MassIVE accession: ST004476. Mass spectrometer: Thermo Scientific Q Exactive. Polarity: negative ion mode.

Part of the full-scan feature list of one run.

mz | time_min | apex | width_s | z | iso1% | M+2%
248.893 | 18.50 | 1.1e5 | 34 | - | - | -
115.921 | 18.50 | 8.3e4 | 35 | - | - | -
117.929 | 18.51 | 1.8e5 | 41 | - | - | -
303.997 | 18.51 | 7.0e4 | 53 | - | - | -
279.960 | 18.51 | 5.8e4 | 55 | - | - | -
339.927 | 18.52 | 1.1e5 | 41 | - | - | -
316.921 | 18.52 | 6.2e4 | 34 | - | - | -
165.021 | 18.53 | 8.6e4 | 10 | - | - | -
107.036 | 18.53 | 5.3e4 | 13 | - | - | -
134.895 | 18.56 | 2.7e5 | 50 | - | - | -
231.943 | 18.57 | 1.8e5 | 40 | - | - | -
99.926 | 18.57 | 9.9e4 | 44 | - | - | -
136.892 | 18.57 | 9.3e4 | 46 | - | - | -
103.015 | 18.57 | 7.5e4 | 52 | - | - | -
118.927 | 18.57 | 5.1e4 | 37 | - | - | -
161.913 | 18.58 | 3.0e5 | 34 | - | - | -
160.935 | 18.58 | 2.9e5 | 47 | - | - | -
357.938 | 18.58 | 1.3e5 | 50 | 1 | 18 | -
221.874 | 18.58 | 1.0e5 | 58 | - | - | -
165.021 | 18.58 | 9.2e4 | 2 | - | - | -
201.906 | 18.58 | 4.6e4 | 33 | - | - | -
165.041 | 18.59 | 1.3e5 | 40 | - | - | -
304.086 | 18.59 | 1.2e5 | 40 | - | - | -
118.993 | 18.60 | 1.6e5 | 7 | - | - | -
183.037 | 18.61 | 1.4e5 | 50 | - | - | -
114.934 | 18.63 | 8.5e4 | 43 | - | - | -
91.030 | 18.63 | 8.4e4 | 84 | - | - | -
158.939 | 18.66 | 2.2e5 | 47 | - | - | -
159.939 | 18.66 | 9.4e4 | 53 | - | - | -
154.940 | 18.66 | 7.3e4 | 51 | - | - | -
223.872 | 18.67 | 4.9e4 | 39 | - | - | -
159.887 | 18.67 | 4.2e4 | 57 | - | - | -
141.020 | 18.72 | 9.3e4 | 10 | - | - | -
155.064 | 18.75 | 7.0e4 | 40 | - | - | -
136.863 | 18.75 | 4.2e4 | 35 | - | - | -
76.970 | 18.76 | 2.2e5 | 106 | - | - | -
119.076 | 18.77 | 1.6e5 | 28 | - | - | -
95.011 | 18.77 | 5.2e4 | 37 | - | - | -
165.020 | 18.83 | 9.7e4 | 5 | - | - | -
136.015 | 18.87 | 5.0e4 | 23 | - | - | -
